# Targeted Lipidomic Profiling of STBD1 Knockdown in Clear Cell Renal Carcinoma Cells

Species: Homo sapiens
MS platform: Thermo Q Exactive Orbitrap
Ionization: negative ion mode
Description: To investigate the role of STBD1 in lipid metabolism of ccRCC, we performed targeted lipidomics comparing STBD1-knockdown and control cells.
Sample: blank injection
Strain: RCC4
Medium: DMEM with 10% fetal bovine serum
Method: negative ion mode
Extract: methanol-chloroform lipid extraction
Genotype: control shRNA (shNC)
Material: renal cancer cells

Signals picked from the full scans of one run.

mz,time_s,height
801.574,620,4.3e4
952.587,620,4.3e4
904.531,620,3.5e4
211.134,620,3.1e4
230.956,620,2.3e4
308.916,620,2.0e4
798.529,622,8.3e4
866.629,622,7.1e4
898.475,622,6.8e4
229.874,622,6.6e4
301.166,622,5.7e4
866.514,622,4.7e4
279.857,622,3.0e4
820.484,622,2.6e4
387.239,622,2.6e4
959.445,622,2.6e4
269.176,622,2.1e4
870.623,622,2.0e4
512.166,622,1.8e4
1176.440,622,1.7e4
207.066,622,1.4e4
943.560,622,1.3e4
1452.895,623,9.5e4
826.475,623,9.0e4
972.477,623,8.4e4
894.462,623,7.4e4
1040.463,623,7.4e4
785.507,623,7.0e4
830.487,623,6.4e4
1022.493,623,6.0e4
474.286,623,5.1e4
966.461,623,4.9e4
824.542,623,4.2e4
962.450,623,4.2e4
896.462,623,3.8e4
1034.448,623,3.7e4
1108.453,623,3.6e4
883.499,623,3.4e4
1030.438,623,2.6e4
259.349,623,2.3e4
1452.081,623,2.1e4
1020.574,623,2.1e4
359.208,623,1.9e4
507.876,623,1.8e4
281.249,623,1.8e4
237.108,623,1.7e4
209.082,623,1.5e4
1170.425,623,1.5e4
206.942,623,1.5e4
255.124,623,1.2e4
808.503,625,8.1e4
876.490,625,5.7e4
835.523,625,4.8e4
834.519,625,4.5e4
944.477,625,4.4e4
948.489,625,4.2e4
880.501,625,4.2e4
882.496,625,3.4e4
921.480,625,3.1e4
491.360,625,2.4e4
971.493,625,2.3e4
814.511,625,2.1e4
920.554,625,2.0e4
229.108,625,1.9e4
985.599,625,1.7e4
257.139,625,1.6e4
935.659,625,1.6e4
309.207,625,1.4e4
1102.436,625,1.4e4
317.161,625,1.3e4
848.517,625,1.3e4
212.129,625,1.2e4
909.516,625,9.9e3
912.535,627,1.1e5
862.519,627,9.8e4
962.680,627,5.5e4
998.494,627,3.9e4
981.525,627,3.5e4
1049.513,627,3.1e4
903.509,627,3.1e4
1048.509,627,2.8e4
255.822,627,2.7e4
853.494,627,2.7e4
902.502,627,2.7e4
1012.465,627,2.3e4
852.486,627,2.3e4
269.139,627,2.0e4
328.169,627,1.8e4
304.914,627,1.6e4
1249.815,628,5.0e4
930.507,628,5.0e4
784.504,628,4.1e4
744.516,628,2.7e4
243.953,628,2.4e4
317.831,628,1.4e4
974.495,630,2.9e4
325.862,630,2.5e4
241.108,630,1.9e4
724.873,630,1.5e4
446.906,631,5.5e4
